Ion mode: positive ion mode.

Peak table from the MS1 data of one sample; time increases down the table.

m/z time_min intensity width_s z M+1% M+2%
275.562 1.90 1.4e1 5 - - -
219.135 1.91 2.9e1 3 - - -
407.995 1.92 3.7e1 4 - - -
169.016 1.94 2.9e1 5 - - -
247.129 1.94 2.3e1 9 - - -
158.960 1.94 4.1e1 4 - - -
170.044 1.95 2.5e1 7 - - -
205.033 1.96 2.6e1 5 - - -
165.058 1.97 2.4e1 3 - - -
141.961 2.00 4.9e1 9 - - -
117.935 2.01 1.3e1 4 - - -
261.056 2.02 1.9e1 4 - - -
781.323 2.04 1.6e1 3 - - -
116.071 2.05 4.3e1 5 - - -
288.202 2.05 2.0e1 3 - - -
284.105 2.05 4.7e1 3 - - -
474.215 2.05 2.1e1 4 - - -
447.206 2.05 1.4e1 3 - - -
116.068 2.07 3.1e1 7 - - -
141.958 2.11 3.4e1 3 - - -
260.161 2.11 1.3e1 5 - - -
128.954 2.13 3.5e1 13 - - -
111.021 2.15 1.6e1 8 - - -
422.119 2.16 2.1e1 5 - - -
353.084 2.17 1.5e1 4 - - -
123.047 2.20 1.7e1 6 - - -
114.971 2.20 1.7e1 16 - - -
481.102 2.22 2.6e1 5 - - -
568.139 2.22 5.2e1 4 - - -
203.079 2.22 2.0e1 3 - - -
150.056 2.23 3.4e1 4 - - -
269.113 2.24 2.7e1 4 - - -
186.956 2.25 1.7e1 11 - - -
203.141 2.27 5.9e1 5 - - -
206.100 2.27 1.3e1 3 - - -
335.129 2.28 5.9e1 4 - - -
491.193 2.28 1.6e1 3 - - -
128.953 2.29 3.9e1 15 - - -
160.078 2.29 3.3e1 4 - - -
296.124 2.30 2.7e1 3 - - -
209.048 2.30 2.5e1 4 - - -
239.101 2.30 1.8e1 4 - - -
111.021 2.30 1.6e1 4 - - -
181.064 2.31 2.6e1 4 - - -
286.144 2.31 2.6e1 3 - - -
111.024 2.31 1.9e1 5 - - -
538.125 2.32 4.6e1 6 - - -
347.193 2.32 1.9e1 3 - - -
356.024 2.33 2.0e1 4 - - -
186.965 2.33 1.5e1 6 - - -
189.123 2.33 5.8e1 5 - - -
130.968 2.34 4.7e1 28 - - -
141.960 2.34 4.4e1 68 - - -
284.142 2.36 1.5e1 4 - - -
139.035 2.38 1.9e1 2 - - -
243.047 2.38 2.7e1 7 - - -
314.176 2.38 1.7e1 5 - - -
374.102 2.39 1.5e1 3 - - -
306.139 2.43 1.6e1 3 - - -
139.020 2.43 1.4e1 5 - - -
375.204 2.44 2.2e1 3 - - -
113.965 2.45 5.6e1 29 - - -
187.059 2.45 2.6e1 5 - - -
143.070 2.45 1.6e1 2 - - -
247.131 2.46 5.3e1 4 - - -
169.050 2.46 4.1e1 5 - - -
371.092 2.46 1.3e1 4 - - -
138.058 2.48 1.7e1 4 - - -
215.138 2.49 2.0e1 5 - - -
116.069 2.50 2.5e1 6 - - -
116.073 2.51 2.2e1 5 - - -
186.958 2.51 1.7e1 3 - - -
286.174 2.52 3.9e1 3 - - -
219.966 2.52 3.1e1 4 - - -
165.975 2.55 1.3e1 2 - - -
149.061 2.56 5.4e1 3 - - -
103.054 2.56 5.1e1 3 - - -
107.050 2.56 3.1e1 3 - - -
452.170 2.56 2.5e1 5 - - -
745.373 2.59 3.4e1 5 - - -
398.145 2.59 2.4e1 4 - - -
114.971 2.59 1.5e1 5 - - -
179.069 2.60 2.6e1 3 - - -
395.138 2.60 1.9e1 3 - - -
348.181 2.60 2.4e1 3 - - -
338.104 2.61 4.3e1 6 - - -
281.102 2.61 1.6e1 3 - - -
206.044 2.62 1.6e1 5 - - -
186.960 2.63 2.0e1 5 - - -
111.019 2.63 1.9e1 8 - - -
332.184 2.63 1.7e1 3 - - -
130.966 2.65 3.9e1 6 1 10 -
169.052 2.66 2.1e1 3 - - -
200.143 2.66 1.3e1 3 - - -
308.094 2.66 2.7e1 5 - - -
249.127 2.67 4.5e1 3 - - -
369.998 2.67 3.5e1 5 - - -
155.037 2.67 3.2e1 4 - - -
227.105 2.67 2.0e1 4 - - -
113.968 2.68 4.3e1 6 - - -
261.041 2.68 3.3e1 3 - - -
433.184 2.68 2.9e1 3 - - -
195.123 2.68 2.4e1 4 - - -
114.968 2.69 1.3e1 10 - - -
422.169 2.72 2.7e1 3 - - -
319.036 2.73 1.5e1 4 - - -
319.131 2.74 1.5e1 6 - - -
201.127 2.75 2.9e1 4 - - -
186.961 2.75 2.5e1 6 - - -
281.146 2.76 4.4e1 5 - - -
112.956 2.77 1.5e1 4 - - -
246.144 2.78 2.4e1 4 - - -
158.083 2.78 2.0e1 6 - - -
159.031 2.79 2.4e1 2 - - -
260.163 2.80 4.4e1 2 - - -
243.134 2.80 3.6e1 3 - - -
331.003 2.80 3.0e1 4 - - -
516.228 2.80 2.4e1 4 - - -
260.052 2.84 1.4e1 4 - - -
145.929 2.84 1.3e1 3 - - -
159.033 2.86 2.0e1 5 - - -
132.104 2.87 2.9e1 3 - - -
231.171 2.91 5.6e1 4 - - -
344.178 2.92 1.5e1 4 - - -
158.002 2.92 1.4e1 4 - - -
335.109 2.93 3.7e1 3 - - -
229.156 2.93 3.1e1 4 - - -
135.100 2.93 3.0e1 3 - - -
614.228 2.93 1.7e1 3 - - -
243.136 2.94 5.6e1 3 - - -
342.216 2.94 4.2e1 2 - - -
168.065 2.95 2.0e1 4 - - -
186.963 2.98 2.3e1 7 - - -
332.217 2.98 1.8e1 4 - - -
158.004 2.98 1.5e1 15 - - -
235.063 2.99 1.4e1 3 - - -
368.220 2.99 1.3e1 3 - - -
128.952 3.00 4.7e1 33 - - -
320.180 3.02 1.6e1 4 - - -
158.004 3.03 1.5e1 15 - - -
373.248 3.04 1.6e1 4 - - -
114.970 3.05 1.4e1 4 - - -
468.165 3.06 1.6e1 6 - - -
111.987 3.06 1.4e1 3 - - -
206.049 3.08 3.8e1 4 - - -
272.118 3.11 1.9e1 3 - - -
157.086 3.13 3.2e1 3 - - -
186.956 3.13 2.5e1 4 - - -
115.965 3.15 1.3e1 5 - - -
459.198 3.17 1.9e1 4 - - -
441.102 3.19 2.4e1 2 - - -
223.110 3.20 3.1e1 3 - - -
146.060 3.21 4.6e1 4 - - -
263.145 3.21 3.2e1 4 - - -
111.021 3.22 2.6e1 37 - - -
192.070 3.22 2.3e1 3 - - -
308.165 3.23 2.2e1 3 - - -
483.045 3.24 4.2e1 3 - - -
113.062 3.24 3.0e1 4 - - -
376.171 3.24 1.8e1 3 - - -
165.053 3.25 1.5e1 2 - - -
419.237 3.25 1.3e1 3 - - -
158.082 3.26 2.4e1 3 - - -
787.190 3.26 2.3e1 2 - - -
145.931 3.26 1.5e1 12 - - -
113.967 3.27 4.8e1 4 - - -
186.956 3.27 3.0e1 4 - - -
128.953 3.28 4.8e1 13 - - -
342.211 3.29 2.6e1 3 - - -
360.226 3.31 1.9e1 3 - - -
374.224 3.32 2.6e1 4 - - -
338.088 3.33 3.2e1 3 - - -
283.177 3.34 4.2e1 3 - - -
757.219 3.36 6.0e1 2 - - -
259.112 3.36 1.3e1 6 - - -
113.964 3.37 5.5e1 73 - - -
209.155 3.37 2.3e1 3 - - -
190.053 3.39 5.0e1 4 - - -
145.086 3.39 1.4e1 3 - - -
190.050 3.40 4.9e1 4 - - -
389.237 3.41 4.3e1 3 - - -
341.140 3.42 2.6e1 2 - - -
599.161 3.42 2.6e1 4 - - -
551.910 3.42 1.7e1 3 - - -
114.972 3.42 1.4e1 5 - - -
128.951 3.43 3.8e1 5 - - -
111.986 3.44 1.5e1 12 - - -
186.954 3.46 2.9e1 4 - - -
147.044 3.48 6.1e1 5 - - -
787.220 3.48 3.1e1 3 - - -
197.083 3.49 2.5e1 3 - - -
115.966 3.50 1.5e1 6 - - -
344.179 3.51 1.5e1 4 - - -
611.163 3.52 5.2e1 5 - - -
141.959 3.53 2.6e1 3 - - -
263.134 3.55 1.7e1 5 - - -
348.136 3.56 4.7e1 3 - - -
117.093 3.56 4.4e1 2 - - -
702.200 3.56 4.4e1 2 - - -
127.077 3.56 3.4e1 3 - - -
